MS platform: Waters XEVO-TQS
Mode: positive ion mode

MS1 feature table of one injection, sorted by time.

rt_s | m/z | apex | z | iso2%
77 | 144.856 | 3.1e6 | - | -
77 | 96.596 | 3.1e6 | - | -
77 | 278.434 | 3.0e6 | - | -
77 | 98.260 | 2.7e6 | - | -
77 | 156.633 | 2.3e6 | - | -
78 | 113.109 | 4.1e6 | - | -
78 | 88.019 | 3.4e6 | - | -
78 | 84.499 | 3.3e6 | - | -
78 | 96.980 | 3.0e6 | - | -
78 | 99.924 | 2.7e6 | - | -
78 | 132.951 | 2.5e6 | - | -
78 | 178.778 | 2.3e6 | - | -
79 | 164.057 | 6.1e6 | - | -
79 | 163.865 | 5.3e6 | - | -
79 | 163.801 | 5.1e6 | - | -
79 | 163.673 | 5.0e6 | - | -
79 | 163.609 | 4.6e6 | - | -
79 | 96.916 | 3.7e6 | - | -
79 | 142.423 | 3.3e6 | - | -
79 | 96.788 | 3.2e6 | - | -
79 | 142.359 | 3.1e6 | - | -
79 | 120.662 | 2.8e6 | - | -
79 | 97.044 | 2.8e6 | - | -
79 | 155.864 | 2.6e6 | - | -
79 | 139.031 | 2.6e6 | - | -
79 | 144.664 | 2.6e6 | - | -
79 | 144.536 | 2.5e6 | - | -
79 | 155.544 | 1.7e6 | - | -
80 | 164.121 | 6.7e6 | - | -
80 | 163.993 | 6.6e6 | - | -
80 | 164.249 | 5.6e6 | - | -
80 | 163.545 | 5.2e6 | - | -
80 | 163.737 | 5.1e6 | - | -
80 | 163.929 | 4.8e6 | - | -
80 | 163.481 | 4.3e6 | - | -
80 | 164.185 | 4.2e6 | - | -
80 | 164.313 | 3.8e6 | - | -
80 | 55.888 | 3.4e6 | - | -
80 | 55.760 | 3.3e6 | - | -
80 | 61.137 | 3.1e6 | - | -
80 | 155.928 | 2.5e6 | - | -
80 | 162.073 | 2.5e6 | - | -
80 | 172.890 | 2.5e6 | - | -
80 | 166.937 | 2.3e6 | - | -
81 | 141.015 | 3.0e6 | - | -
81 | 115.605 | 2.9e6 | - | -
81 | 105.940 | 2.5e6 | - | -
82 | 110.485 | 3.2e6 | - | -
82 | 84.883 | 3.0e6 | - | -
82 | 219.166 | 2.8e6 | - | -
82 | 170.778 | 2.2e6 | - | -
83 | 184.923 | 3.1e6 | - | -
83 | 143.319 | 2.5e6 | - | -
83 | 219.230 | 2.5e6 | - | -
83 | 165.721 | 2.4e6 | - | -
83 | 143.383 | 2.1e6 | - | -
84 | 115.797 | 4.3e6 | - | -
84 | 140.695 | 4.0e6 | - | -
84 | 60.689 | 3.2e6 | - | -
84 | 144.216 | 2.9e6 | - | -
84 | 99.988 | 2.7e6 | - | -
84 | 256.609 | 2.7e6 | - | -
84 | 143.447 | 2.6e6 | - | -
84 | 157.017 | 2.5e6 | - | -
85 | 170.906 | 2.9e6 | - | -
85 | 129.750 | 2.9e6 | - | -
85 | 198.492 | 2.1e6 | - | -
85 | 133.783 | 1.8e6 | - | -
86 | 158.425 | 6.5e6 | - | -
86 | 180.314 | 4.0e6 | - | -
86 | 156.633 | 3.0e6 | - | -
86 | 87.571 | 2.7e6 | - | -
86 | 166.041 | 2.3e6 | - | -
86 | 115.477 | 2.3e6 | - | -
87 | 131.159 | 3.6e6 | - | -
87 | 256.929 | 3.1e6 | - | -
87 | 256.865 | 3.0e6 | - | -
87 | 84.755 | 2.8e6 | - | -
87 | 133.015 | 2.6e6 | - | -
87 | 157.145 | 2.3e6 | - | -
87 | 184.987 | 2.3e6 | - | -
87 | 183.131 | 2.1e6 | - | -
88 | 159.705 | 3.3e6 | - | -
88 | 176.474 | 3.1e6 | - | -
88 | 84.563 | 2.9e6 | - | -
88 | 256.673 | 2.9e6 | - | -
88 | 218.590 | 2.8e6 | - | -
88 | 114.773 | 2.7e6 | - | -
88 | 166.873 | 2.5e6 | - | -
88 | 138.967 | 2.3e6 | - | -
88 | 100.052 | 2.1e6 | - | -
88 | 132.823 | 2.1e6 | - | -
89 | 199.580 | 5.2e6 | - | -
89 | 138.647 | 4.1e6 | - | -
89 | 138.903 | 3.8e6 | - | -
89 | 97.748 | 3.5e6 | - | -
89 | 256.801 | 3.5e6 | - | -
89 | 165.337 | 3.2e6 | - | -
89 | 88.275 | 2.9e6 | - | -
89 | 256.417 | 2.7e6 | - | -
